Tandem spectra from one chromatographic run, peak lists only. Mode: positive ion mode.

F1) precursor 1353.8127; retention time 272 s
Dominant (over 50%): m/z 1353.8097
Intermediate (10 to 50%): m/z 485.2160 503.2253 636.3726 735.4411 820.4951 891.4940 905.5494 990.6013 991.6018

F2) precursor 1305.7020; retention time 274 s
Dominant (over 50%): m/z 485.2144 503.2256
Intermediate (10 to 50%): m/z 721.4248 806.4751 891.5128 892.5186 976.5865 977.5861 1087.6545 1088.6572

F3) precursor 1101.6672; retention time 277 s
Dominant (over 50%): m/z 1101.6692
Intermediate (10 to 50%): m/z 338.2071 551.3193 636.3713 735.4406 736.4431 820.4926 821.4986 905.5456 906.5496

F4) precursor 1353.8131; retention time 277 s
Dominant (over 50%): m/z 1353.8119
Intermediate (10 to 50%): m/z 485.2140 503.2244 907.4940
Minor (up to 10%): m/z 405.2770 489.2087 504.2253 736.4476 991.6047 1102.6725

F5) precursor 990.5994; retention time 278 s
Dominant (over 50%): m/z 338.2083 551.3206 636.3732 735.4396 820.4958
Intermediate (10 to 50%): m/z 637.3752 736.4447 821.4949 905.5500 990.6012

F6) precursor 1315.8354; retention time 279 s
Dominant (over 50%): m/z 735.4409 820.4941 990.6005 991.6029 1101.6686
Intermediate (10 to 50%): m/z 636.3712 736.4443 821.4974 905.5470 1102.6707

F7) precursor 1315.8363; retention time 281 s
Dominant (over 50%): m/z 735.4407 820.4927 905.5474 990.5988 991.6011 1101.6670
Intermediate (10 to 50%): m/z 636.3713 736.4443 821.4958 1102.6689

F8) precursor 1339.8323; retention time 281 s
Dominant (over 50%): m/z 1337.8181
Intermediate (10 to 50%): m/z 1339.8282

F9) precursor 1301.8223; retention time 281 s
Dominant (over 50%): m/z 721.4225 806.4765 891.5293 976.5853 977.5861 1087.6512
Intermediate (10 to 50%): m/z 622.3564 722.4308 807.4820 1088.6576

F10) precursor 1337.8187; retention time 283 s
Dominant (over 50%): m/z 1337.8164
Minor (up to 10%): m/z 113.0618 445.2471 677.3967 1012.5822 1102.6483

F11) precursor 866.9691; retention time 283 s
Dominant (over 50%): m/z 346.1764 445.2454
Intermediate (10 to 50%): m/z 199.1072 318.1811 347.1796 431.2292 446.2487 539.3198 638.3882 639.3917

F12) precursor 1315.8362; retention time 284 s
Dominant (over 50%): m/z 735.4412 820.4935 905.5471 990.6000 991.6046 1101.6687
Intermediate (10 to 50%): m/z 636.3729 736.4427 821.4959 1102.6699

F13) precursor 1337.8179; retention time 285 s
Dominant (over 50%): m/z 1337.8174
Minor (up to 10%): m/z 677.3888

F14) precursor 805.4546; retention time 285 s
Dominant (over 50%): m/z 201.1234 346.1764 445.2450
Intermediate (10 to 50%): m/z 199.1077 318.1819 347.1788 397.2454 539.3184 624.3719 625.3781

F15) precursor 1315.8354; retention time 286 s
Dominant (over 50%): m/z 735.4406 820.4927 905.5476 990.5982 991.6003 1101.6676
Intermediate (10 to 50%): m/z 636.3709 736.4438 821.4957 1102.6702

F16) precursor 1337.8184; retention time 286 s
Dominant (over 50%): m/z 1337.8173
Minor (up to 10%): m/z 445.2422 881.9557

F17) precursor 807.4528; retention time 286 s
Dominant (over 50%): m/z 201.1230 346.1763 445.2445 624.3721
Intermediate (10 to 50%): m/z 199.1070 318.1805 347.1792 397.2453 539.3191 625.3743

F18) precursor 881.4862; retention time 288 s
Dominant (over 50%): m/z 346.1761 445.2450
Intermediate (10 to 50%): m/z 183.1123 199.1071 347.1792 360.1917 446.2475 638.3867 679.3428 680.3460

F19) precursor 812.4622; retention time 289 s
Dominant (over 50%): m/z 199.1078 346.1766 445.2447 638.3865
Intermediate (10 to 50%): m/z 201.1225 318.1808 347.1785 397.2462 539.3194 639.3909

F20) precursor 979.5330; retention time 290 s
Dominant (over 50%): m/z 334.1440 334.1753 346.1761 445.2450
Intermediate (10 to 50%): m/z 360.1917 446.2485 516.2509 542.2985 638.3878 841.4819

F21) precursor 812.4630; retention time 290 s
Dominant (over 50%): m/z 201.1230 445.2447
Intermediate (10 to 50%): m/z 199.1069 346.1759 360.1913 397.2444 446.2487 539.3193 624.3707 625.3738

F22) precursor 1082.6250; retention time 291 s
Dominant (over 50%): m/z 346.1746 445.2460
Intermediate (10 to 50%): m/z 199.1046 318.1820 347.1795 397.2415 446.2503 539.3240 756.4403 841.4830

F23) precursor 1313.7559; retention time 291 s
Dominant (over 50%): m/z 395.1969
Intermediate (10 to 50%): m/z 396.2002 492.2498 493.2527 605.3338
Minor (up to 10%): m/z 86.0960 510.2606 616.4078 1010.6003 1011.5988

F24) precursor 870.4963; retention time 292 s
Dominant (over 50%): m/z 346.1763 445.2451
Intermediate (10 to 50%): m/z 199.1071 318.1808 360.1924 446.2474 539.3196 624.3719 625.3755 638.3860

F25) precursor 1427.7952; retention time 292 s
Dominant (over 50%): m/z 445.2456
Intermediate (10 to 50%): m/z 346.1765 397.2445 446.2481 756.4307 841.4836 912.5209 983.5583 1068.6112 1069.6113

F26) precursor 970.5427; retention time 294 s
Dominant (over 50%): m/z 320.1606 334.1768 346.1764 360.1913 441.2352 445.2445 542.2975 624.3706
Intermediate (10 to 50%): m/z 300.1916 397.2455

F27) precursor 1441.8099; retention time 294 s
Dominant (over 50%): m/z 445.2448
Intermediate (10 to 50%): m/z 346.1766 397.2443 446.2466 756.4309 841.4860 842.4865 912.5205 1066.5941 1068.6102

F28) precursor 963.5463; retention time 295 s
Dominant (over 50%): m/z 300.1917 346.1759 376.1870 445.2447
Intermediate (10 to 50%): m/z 397.2446 446.2466 482.2978 558.2933 624.3727 841.4811

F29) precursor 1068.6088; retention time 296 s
Dominant (over 50%): m/z 346.1746 445.2447
Intermediate (10 to 50%): m/z 199.1081 312.1919 347.1797 397.2429 431.2290 446.2486 756.4326 841.4849

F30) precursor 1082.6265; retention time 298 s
Dominant (over 50%): m/z 346.1763 445.2445
Intermediate (10 to 50%): m/z 199.1074 347.1795 397.2454 446.2485 539.3200 756.4300 841.4833
Minor (up to 10%): m/z 638.3905

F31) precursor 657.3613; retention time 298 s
Dominant (over 50%): m/z 233.1257 261.1236 346.1760 360.1917
Intermediate (10 to 50%): m/z 123.0401 140.0693 199.1072 295.1527 312.1895 443.2291

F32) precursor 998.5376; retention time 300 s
Dominant (over 50%): m/z 334.1767 346.1764 445.2474 498.3813
Intermediate (10 to 50%): m/z 335.1781 360.1933 362.1775 461.2383 499.3847 538.2631

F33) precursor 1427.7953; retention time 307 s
Dominant (over 50%): m/z 445.2446 1068.6094
Intermediate (10 to 50%): m/z 346.1763 397.2455 431.2294 446.2469 756.4296 827.4702 841.4821 1069.6129

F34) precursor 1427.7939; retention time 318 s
Dominant (over 50%): m/z 445.2445 1068.6113
Intermediate (10 to 50%): m/z 346.1763 397.2445 446.2478 756.4300 841.4821 912.5204 983.5574 1069.6145

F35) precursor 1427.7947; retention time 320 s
Dominant (over 50%): m/z 445.2458
Intermediate (10 to 50%): m/z 199.1082 334.1779 346.1781 397.2461 446.2483 841.4867 983.5490 1082.6261 1083.6234

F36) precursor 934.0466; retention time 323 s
Dominant (over 50%): m/z 243.1702 346.1761 445.2448
Intermediate (10 to 50%): m/z 199.1073 263.1388 344.1977 360.1926 397.2444 446.2477 638.3870

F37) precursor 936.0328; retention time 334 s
Dominant (over 50%): m/z 277.1544 346.1759 445.2450
Intermediate (10 to 50%): m/z 199.1069 278.1573 344.1970 446.2479 526.3027 622.3927 624.3734

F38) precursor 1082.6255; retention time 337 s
Dominant (over 50%): m/z 346.1761 445.2439
Intermediate (10 to 50%): m/z 199.1067 347.1787 397.2448 446.2478 539.3177 638.3884 756.4315 841.4801

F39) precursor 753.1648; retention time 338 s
Dominant (over 50%): m/z 197.0916
Intermediate (10 to 50%): m/z 312.1341 411.1818
Minor (up to 10%): m/z 198.0948 232.0995 233.1057 412.1842 429.1918 607.2672 671.2101

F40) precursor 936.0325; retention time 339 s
Dominant (over 50%): m/z 346.1761 445.2448
Intermediate (10 to 50%): m/z 199.1068 277.1542 294.1803 318.1812 347.1784 446.2469 608.3762 653.3671

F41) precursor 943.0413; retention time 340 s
Dominant (over 50%): m/z 277.1548 445.2450
Intermediate (10 to 50%): m/z 199.1073 278.1580 346.1764 360.1919 446.2483 542.2976 622.3927 623.3955

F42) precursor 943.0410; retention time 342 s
Dominant (over 50%): m/z 277.1544 346.1761 445.2445
Intermediate (10 to 50%): m/z 199.1071 278.1577 360.1914 381.2495 446.2478 622.3918 623.3953

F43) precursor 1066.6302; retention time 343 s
Dominant (over 50%): m/z 346.1754 445.2434
Intermediate (10 to 50%): m/z 199.1065 347.1785 381.2516 446.2474 523.3264 622.3931 825.4874 826.4921

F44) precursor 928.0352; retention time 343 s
Dominant (over 50%): m/z 346.1746 445.2445
Intermediate (10 to 50%): m/z 263.1396 277.1554 344.1968 347.1788 381.2480 446.2502 523.3255 622.3901

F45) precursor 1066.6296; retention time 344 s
Dominant (over 50%): m/z 346.1759 445.2445
Intermediate (10 to 50%): m/z 199.1069 347.1787 381.2502 446.2471 523.3235 622.3929 740.4360 825.4871

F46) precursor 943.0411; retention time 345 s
Dominant (over 50%): m/z 277.1541 346.1761 445.2444
Intermediate (10 to 50%): m/z 199.1074 278.1569 318.1818 360.1924 446.2477 542.2990 622.3920

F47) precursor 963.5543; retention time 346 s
Dominant (over 50%): m/z 334.1761 344.1967 346.1763 445.2451 526.3026
Intermediate (10 to 50%): m/z 381.2501 441.2494 446.2478 527.3062 622.3930

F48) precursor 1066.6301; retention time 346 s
Dominant (over 50%): m/z 346.1763 445.2445
Intermediate (10 to 50%): m/z 360.1913 381.2500 446.2475 452.2876 523.3235 622.3943 740.4340 825.4877

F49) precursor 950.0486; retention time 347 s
Dominant (over 50%): m/z 277.1547 346.1757 445.2447
Intermediate (10 to 50%): m/z 199.1075 278.1581 360.1915 395.2648 446.2476 537.3405 636.4073

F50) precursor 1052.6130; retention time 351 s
Dominant (over 50%): m/z 346.1769 445.2440
Intermediate (10 to 50%): m/z 318.1812 335.1801 347.1784 381.2538 446.2508 523.3251 529.2629 664.3667

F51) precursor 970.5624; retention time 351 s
Dominant (over 50%): m/z 334.1760 346.1759 358.2126 445.2449
Intermediate (10 to 50%): m/z 344.1979 381.2500 446.2484 526.3024 540.3186 622.3923

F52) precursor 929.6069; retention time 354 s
Dominant (over 50%): m/z 277.1542 344.1961 346.1756 445.2446 622.3929
Intermediate (10 to 50%): m/z 199.1069 381.2498 476.2982 523.3240 526.3032

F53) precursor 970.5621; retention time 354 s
Dominant (over 50%): m/z 334.1770 346.1760 445.2449
Intermediate (10 to 50%): m/z 335.1760 344.1970 358.2113 360.1911 446.2486 516.2815 526.3009

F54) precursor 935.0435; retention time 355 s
Dominant (over 50%): m/z 277.1548 346.1750 445.2437
Intermediate (10 to 50%): m/z 199.1064 278.1575 344.1976 381.2506 446.2468 526.3014 622.3926

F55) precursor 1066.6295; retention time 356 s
Dominant (over 50%): m/z 346.1776 445.2439
Intermediate (10 to 50%): m/z 123.0790 255.1231 334.1779 360.1895 381.2479 515.2456 620.3817 912.5120

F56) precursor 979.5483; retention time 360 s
Dominant (over 50%): m/z 334.1767 346.1757 445.2435
Intermediate (10 to 50%): m/z 358.2130 360.1916 446.2503 516.2817 540.3169 542.3022 638.3890

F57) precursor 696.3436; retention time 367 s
Dominant (over 50%): m/z 581.2424 637.3043 659.2881
Intermediate (10 to 50%): m/z 123.0409 337.0228 393.0863 525.1813 582.2441 638.3104
Minor (up to 10%): m/z 660.2886

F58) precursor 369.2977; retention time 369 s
Dominant (over 50%): m/z 369.2958
Intermediate (10 to 50%): m/z 97.0650 109.1009 123.0803 137.0562 183.0621 195.0986 237.1059 255.1221 367.1757

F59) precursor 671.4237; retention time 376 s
Dominant (over 50%): m/z 671.4238
Intermediate (10 to 50%): m/z 360.2144 407.2402
Minor (up to 10%): m/z 123.0411 151.0712 361.2175 408.2440 615.3619 616.3640 669.4091

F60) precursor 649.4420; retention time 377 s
Dominant (over 50%): m/z 317.1855 345.1815
Intermediate (10 to 50%): m/z 299.1742 317.1522 318.1879 346.1842 361.1744 389.1727 401.2442 647.4713

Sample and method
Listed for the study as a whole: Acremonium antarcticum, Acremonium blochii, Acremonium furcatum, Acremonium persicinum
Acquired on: impact HD
Preparation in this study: Fungi grown on Cheerios-based medium, extracted, analysed by LC-MS/MS on a Bruker impact HD QTOF.
Sample: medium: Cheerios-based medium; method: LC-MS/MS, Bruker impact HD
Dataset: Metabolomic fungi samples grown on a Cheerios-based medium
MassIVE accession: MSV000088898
